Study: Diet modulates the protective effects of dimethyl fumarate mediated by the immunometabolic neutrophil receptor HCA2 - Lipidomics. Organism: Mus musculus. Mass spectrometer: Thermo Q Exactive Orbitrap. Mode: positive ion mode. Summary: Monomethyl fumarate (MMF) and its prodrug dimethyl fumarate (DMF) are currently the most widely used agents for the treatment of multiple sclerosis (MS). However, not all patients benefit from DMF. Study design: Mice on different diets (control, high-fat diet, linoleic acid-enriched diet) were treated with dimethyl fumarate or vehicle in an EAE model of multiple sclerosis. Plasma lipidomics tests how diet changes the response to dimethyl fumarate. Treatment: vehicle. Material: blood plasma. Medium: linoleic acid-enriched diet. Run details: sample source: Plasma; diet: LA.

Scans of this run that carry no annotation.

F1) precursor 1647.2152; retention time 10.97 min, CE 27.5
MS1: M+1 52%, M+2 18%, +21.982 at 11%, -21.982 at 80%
strong (>30%): 184.0739
medium (5-30%): 185.0775
weak (<5%): 651.5305 649.5211 124.9995 146.9816 650.5225 652.5414 198.0899

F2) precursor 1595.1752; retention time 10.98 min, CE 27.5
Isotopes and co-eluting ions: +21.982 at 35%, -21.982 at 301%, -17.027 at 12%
strong (>30%): 184.0740
medium (5-30%): 146.9822 625.5219
weak (<5%): 649.5125 650.5256 198.0897 185.0769 749.5173 599.5065 626.5243 600.5100 651.5328 810.5955 773.5095

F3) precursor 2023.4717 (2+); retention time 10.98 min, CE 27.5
strong (>30%): 649.5190 832.5849 773.5134 650.5228 833.5896
medium (5-30%): 774.5168 782.5727 723.4974 808.5857 625.5200 599.5057 749.5136 627.5383 651.5286

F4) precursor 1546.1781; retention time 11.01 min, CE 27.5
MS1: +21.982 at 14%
strong (>30%): 184.0740
weak (<5%): 760.5873 786.6046 125.0003

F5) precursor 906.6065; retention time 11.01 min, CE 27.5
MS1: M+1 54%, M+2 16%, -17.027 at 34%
strong (>30%): 91.9494 160.1347 149.1567 84.9996 112.1088

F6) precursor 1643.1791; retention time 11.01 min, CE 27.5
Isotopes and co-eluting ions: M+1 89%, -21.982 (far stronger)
strong (>30%): 649.5178 650.5216 773.5101
medium (5-30%): 146.9822 832.5845 833.5909 774.5245 184.0741 341.3079 553.3043 544.1276 692.9745 748.6909 585.9669

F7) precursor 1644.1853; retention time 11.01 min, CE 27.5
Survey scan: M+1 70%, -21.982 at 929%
strong (>30%): 184.0739 649.5193 146.9822 650.5198 651.5328
medium (5-30%): 775.5237 774.5194 832.5914 773.5145 834.5945 833.5888 1313.9454 675.5301 625.5197

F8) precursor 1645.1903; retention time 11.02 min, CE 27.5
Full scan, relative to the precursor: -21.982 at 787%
strong (>30%): 184.0740 650.5203 649.5219
medium (5-30%): 146.9823 651.5303 774.5237 652.5434 773.5140 776.5349 1292.8195 1043.7208 625.5158 775.5289 833.5856

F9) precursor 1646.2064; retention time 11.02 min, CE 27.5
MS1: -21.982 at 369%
strong (>30%): 184.0739
medium (5-30%): 146.9818 625.5185
weak (<5%): 650.5218 651.5304 124.9999 198.0893 1475.8524 1270.2418 652.5324 185.0780 810.6044 850.2953 649.5193

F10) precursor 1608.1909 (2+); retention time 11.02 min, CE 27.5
strong (>30%): 808.5848 625.5162 809.5872 749.5112 649.5193 626.5208 750.5121 832.5766 650.5242 810.6042
medium (5-30%): 577.5236 578.5289 773.5153 627.5279

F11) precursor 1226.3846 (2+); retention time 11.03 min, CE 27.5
strong (>30%): 649.5210 650.5250 773.5099 808.5860 625.5240 833.6020 749.5160 832.5797 823.8386
medium (5-30%): 307.4857

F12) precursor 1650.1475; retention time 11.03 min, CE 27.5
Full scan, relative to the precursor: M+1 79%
strong (>30%): 184.0739
medium (5-30%): 185.0775
weak (<5%): 124.9997 760.5991 506.8578

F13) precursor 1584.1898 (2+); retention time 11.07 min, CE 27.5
strong (>30%): 808.5845 625.5182 749.5114 809.5876 786.6021 626.5233 750.5150
medium (5-30%): 787.6042 502.3329 603.5369 1584.1853 506.3641 604.5406 1572.1904

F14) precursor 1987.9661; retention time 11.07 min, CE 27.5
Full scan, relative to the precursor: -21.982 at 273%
strong (>30%): 625.5187 808.5855 749.5134 146.9822 184.0741
medium (5-30%): 626.5229 603.5363 809.5847 750.5128 198.0895 604.5392
weak (<5%): 786.5993 465.2437 649.5203

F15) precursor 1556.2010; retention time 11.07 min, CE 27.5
strong (>30%): 184.0739
medium (5-30%): 990.7017
weak (<5%): 778.9329 125.0001 756.8249 145.4272 123.0027

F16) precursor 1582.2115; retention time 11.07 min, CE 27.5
strong (>30%): 184.0740
weak (<5%): 506.9656 506.8996 625.5220 764.8899 434.6136 507.1876 369.8531 549.2253 249.7242 295.9775 125.0000 146.9815 202.0277

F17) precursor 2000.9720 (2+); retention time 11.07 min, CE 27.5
strong (>30%): 808.5839 625.5202 749.5150 809.5886
medium (5-30%): 750.5177 626.5264 832.5912 603.5427 649.5217 604.5443 650.5243 773.5117 833.5878 651.5370

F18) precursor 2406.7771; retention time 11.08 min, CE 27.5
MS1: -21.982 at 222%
strong (>30%): 184.0739 625.5237 808.5860 809.5955 749.5141 626.5215
medium (5-30%): 603.5434 198.0892 1495.5803 818.6410 1464.6041 178.6646 168.1066

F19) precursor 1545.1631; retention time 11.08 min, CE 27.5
strong (>30%): 184.0740
weak (<5%): 1149.3484 185.0778 124.9995 302.7696 171.9895

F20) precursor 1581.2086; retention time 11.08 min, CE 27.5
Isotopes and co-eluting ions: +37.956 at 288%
strong (>30%): 184.0741
medium (5-30%): 871.8761
weak (<5%): 287.5713 192.8270 171.4198

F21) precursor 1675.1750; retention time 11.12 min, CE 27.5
strong (>30%): 184.0740
weak (<5%): 185.0775 125.0002 786.6020

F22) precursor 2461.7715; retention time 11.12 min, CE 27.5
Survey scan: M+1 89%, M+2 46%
strong (>30%): 184.0740
medium (5-30%): 786.6033
weak (<5%): 787.6069

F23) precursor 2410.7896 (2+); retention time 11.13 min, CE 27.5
strong (>30%): 786.6041 787.6068
medium (5-30%): 1572.1968 1573.2124 1574.1825 3950.4438 2314.4329 844.1108 3085.1472 1155.5197 800.6259 810.5631 650.0503 812.8842

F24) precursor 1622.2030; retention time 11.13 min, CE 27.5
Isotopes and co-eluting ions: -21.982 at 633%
strong (>30%): 184.0739
weak (<5%): 124.9999 506.9175 185.0768 1601.2598 1198.3181 711.6776 862.4458 861.6985 816.0356 450.6789 198.0889

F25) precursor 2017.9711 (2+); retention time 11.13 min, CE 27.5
strong (>30%): 786.6013 787.6076
medium (5-30%): 1572.2168 1573.2117 788.6137 1574.1949 3452.7373 1879.7581 1575.2272 1368.6259 1179.3220
weak (<5%): 380.8140 556.1899 559.0744

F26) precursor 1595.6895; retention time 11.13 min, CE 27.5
strong (>30%): 184.0739 625.5183 626.5229 146.9822
medium (5-30%): 749.5117 750.5149 808.5842 809.5890 603.5363 604.5415 198.0893
weak (<5%): 810.6066 125.0000 465.2415

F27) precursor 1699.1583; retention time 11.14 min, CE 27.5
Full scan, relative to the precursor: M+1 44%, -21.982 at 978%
strong (>30%): 184.0740 146.9823 626.5239
medium (5-30%): 625.5219 809.5939 750.5186 749.5173 275.1934 124.9998 293.1939

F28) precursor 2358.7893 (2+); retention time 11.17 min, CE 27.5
strong (>30%): 786.6027
medium (5-30%): 1572.2023 787.6080 1573.2024 800.6201

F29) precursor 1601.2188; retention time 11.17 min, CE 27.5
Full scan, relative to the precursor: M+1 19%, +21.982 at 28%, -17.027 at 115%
strong (>30%): 184.0739
medium (5-30%): 185.0777
weak (<5%): 186.0793 198.0893 124.9998 502.3292

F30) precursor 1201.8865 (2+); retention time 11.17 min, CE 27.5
strong (>30%): 625.5192 808.5864 749.5138
medium (5-30%): 626.5239 603.5370 809.5858 750.5177 1233.9054
weak (<5%): 184.0724 686.4280 1088.2659 694.0656 339.8549 320.9951

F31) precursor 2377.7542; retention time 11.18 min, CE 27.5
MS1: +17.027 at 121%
strong (>30%): 184.0740
medium (5-30%): 502.3271 198.0893 506.3646 625.5235 808.5866 1198.3896 1108.8158 2116.6907 1198.8845 1302.5144 663.4441 749.5352 497.5791

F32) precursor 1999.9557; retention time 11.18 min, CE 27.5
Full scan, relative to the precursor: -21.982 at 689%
strong (>30%): 625.5181 749.5166 808.5869 184.0737 146.9818
medium (5-30%): 603.5356 832.5883 649.5192 626.5203 1055.9081 587.7195 629.5609 552.4275 238.7913

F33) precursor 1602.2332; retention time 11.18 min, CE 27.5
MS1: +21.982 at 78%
strong (>30%): 184.0739
medium (5-30%): 185.0774 186.0781
weak (<5%): 502.3312 485.5786 198.0900 739.7440 124.9995 184.2077 201.9907 182.8837 180.8410

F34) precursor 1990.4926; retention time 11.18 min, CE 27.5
strong (>30%): 184.0739
medium (5-30%): 625.5184 626.5220 146.9823 808.5843 809.5880 749.5128 750.5142 810.5897 198.0898 627.5259 603.5380 751.5192 786.6025

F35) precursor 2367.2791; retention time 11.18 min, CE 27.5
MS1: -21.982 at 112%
strong (>30%): 184.0739
medium (5-30%): 625.5179 786.5982 808.5880 749.5153 787.6025
weak (<5%): 626.5174 1207.8362 601.6671 198.0897 185.0756 221.9773

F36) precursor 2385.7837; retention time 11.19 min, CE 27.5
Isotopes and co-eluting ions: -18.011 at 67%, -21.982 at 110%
strong (>30%): 184.0739
medium (5-30%): 808.5863 185.0769 626.5209 625.5208
weak (<5%): 749.5095 787.6084 198.0893 750.5182 786.6035 809.5876 1478.1997 850.5703 1162.1556

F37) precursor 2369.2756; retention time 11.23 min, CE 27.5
strong (>30%): 184.0739 808.5850 625.5179
medium (5-30%): 749.5131 809.5911 626.5219 786.5995 603.5352 198.0896 750.5143
weak (<5%): 787.6059 800.6215 185.0769 604.5419

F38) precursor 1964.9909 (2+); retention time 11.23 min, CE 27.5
strong (>30%): 786.6029 787.6061
medium (5-30%): 1572.1998 1573.1952 800.6141
weak (<5%): 1574.2078 788.6099 524.3727

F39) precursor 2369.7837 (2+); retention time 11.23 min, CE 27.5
strong (>30%): 808.5852 749.5114 625.5179 786.6021 809.5880
medium (5-30%): 750.5173 1594.1871 626.5206 787.6083 1595.1820 603.5378 1572.1884 1573.2158 800.6182

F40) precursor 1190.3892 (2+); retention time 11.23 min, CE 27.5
strong (>30%): 184.0739 625.5178
medium (5-30%): 808.5859 749.5159 786.6050 626.5184 809.5947 603.5372 502.3301
weak (<5%): 750.5114 604.5344 1860.5858 185.0771 503.3528

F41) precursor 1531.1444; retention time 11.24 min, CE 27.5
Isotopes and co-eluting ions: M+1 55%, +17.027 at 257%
strong (>30%): 184.0739
medium (5-30%): 185.0773
weak (<5%): 1416.3115

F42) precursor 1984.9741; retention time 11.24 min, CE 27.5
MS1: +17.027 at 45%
strong (>30%): 184.0739 502.3300 506.3601 824.5554 198.0901
medium (5-30%): 603.5406 507.3702 806.0770 805.5794 1108.8271 1198.8712 1198.3729 765.4861 503.3345

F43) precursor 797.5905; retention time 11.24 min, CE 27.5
strong (>30%): 184.0740
medium (5-30%): 185.0775 86.0968 91.9529
weak (<5%): 91.9479

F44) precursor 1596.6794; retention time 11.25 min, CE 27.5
strong (>30%): 184.0740
medium (5-30%): 146.9822 626.5219 625.5183
weak (<5%): 810.5967 750.5137 809.5878 627.5250 749.5124 125.0002 808.5829 198.0897 604.5394 751.5179

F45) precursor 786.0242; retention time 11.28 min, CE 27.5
strong (>30%): 184.0740
weak (<5%): 86.0966

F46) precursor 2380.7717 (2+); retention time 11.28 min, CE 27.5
strong (>30%): 808.5850 625.5185 749.5119
medium (5-30%): 809.5882 626.5223 750.5143 603.5368 1594.1844
weak (<5%): 800.6227 1595.1986 604.5421

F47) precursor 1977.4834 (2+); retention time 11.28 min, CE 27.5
strong (>30%): 808.5848 625.5182 749.5110 809.5889 786.6028
medium (5-30%): 626.5223 750.5146 787.6058 603.5370 810.5915 1594.1829 1573.1847 800.6177 1572.2000

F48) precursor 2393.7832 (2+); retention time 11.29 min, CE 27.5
strong (>30%): 808.5857 625.5188 749.5112 809.5884
medium (5-30%): 626.5208 750.5161 832.5908 649.5153 603.5356 1594.1759 810.5920 773.5150 833.5892 834.5986

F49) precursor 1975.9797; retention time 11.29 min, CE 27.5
strong (>30%): 184.0739 625.5192 808.5850 749.5115
medium (5-30%): 146.9822 626.5234 603.5336 750.5099 198.0898 786.6051 809.5907 599.5071
weak (<5%): 604.5327 185.0775

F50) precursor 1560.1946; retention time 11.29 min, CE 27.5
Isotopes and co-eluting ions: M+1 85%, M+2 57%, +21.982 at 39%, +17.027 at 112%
strong (>30%): 184.0740
weak (<5%): 124.9999 774.6004 786.6066

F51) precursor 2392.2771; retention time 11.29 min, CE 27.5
strong (>30%): 625.5187 808.5850 184.0741 749.5131 603.5299
medium (5-30%): 626.5266 649.5184 809.6006 750.5150 198.0892 832.5845 1103.4751 1212.4363 481.6377

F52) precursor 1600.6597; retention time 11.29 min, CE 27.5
strong (>30%): 184.0740
medium (5-30%): 185.0773
weak (<5%): 502.3310 198.0894 186.0781 124.9998 625.5206 146.9816

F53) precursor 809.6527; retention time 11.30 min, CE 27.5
strong (>30%): 146.9823 626.5222 86.0967 184.0740
medium (5-30%): 604.5402 750.5173 625.5212
weak (<5%): 147.9854 95.0857 91.9482 87.1000 91.9548 81.0702 603.5349

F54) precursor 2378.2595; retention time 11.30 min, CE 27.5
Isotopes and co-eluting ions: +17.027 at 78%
strong (>30%): 184.0740 625.5247 808.5839 749.5144
medium (5-30%): 809.5906 626.5234 603.5402 502.3316 198.0887 1779.2169 1198.3865 750.5211 778.5267 465.2363

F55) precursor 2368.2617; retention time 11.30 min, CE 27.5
strong (>30%): 184.0740 625.5214 808.5865 749.5104 626.5215
medium (5-30%): 603.5355 809.5873 750.5175 198.0891 604.5395 786.6053 2212.3923 185.0773 751.5242

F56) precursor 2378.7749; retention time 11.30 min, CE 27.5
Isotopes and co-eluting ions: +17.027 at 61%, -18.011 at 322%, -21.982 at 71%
strong (>30%): 184.0739 625.5172 808.5862 749.5096
medium (5-30%): 626.5230 750.5176 603.5402 198.0892 809.5914 786.6057 1198.8986 627.5316 1194.1477 999.3196

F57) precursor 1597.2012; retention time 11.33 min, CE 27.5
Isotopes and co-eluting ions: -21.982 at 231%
strong (>30%): 184.0740
medium (5-30%): 146.9822 626.5219 625.5187 749.5130 627.5266 750.5170 185.0775 810.5939
weak (<5%): 809.5903 808.5828 198.0897 603.5355 125.0002

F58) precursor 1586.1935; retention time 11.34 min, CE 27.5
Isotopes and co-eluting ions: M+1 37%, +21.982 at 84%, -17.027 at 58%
strong (>30%): 184.0739
medium (5-30%): 625.5167 146.9822 749.5110 808.5840 626.5210 185.0777
weak (<5%): 750.5134 603.5355 809.5859 604.5445 198.0893 124.9997 502.3327

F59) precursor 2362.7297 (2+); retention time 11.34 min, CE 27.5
strong (>30%): 808.5855 625.5213 749.5118 809.5858
medium (5-30%): 786.6067 626.5249 750.5190 787.6102 603.5393 1595.1556 4701.6460 808.7359 1597.1642 1410.3384

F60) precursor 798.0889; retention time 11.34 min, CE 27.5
strong (>30%): 184.0740
weak (<5%): 86.0967 91.9513
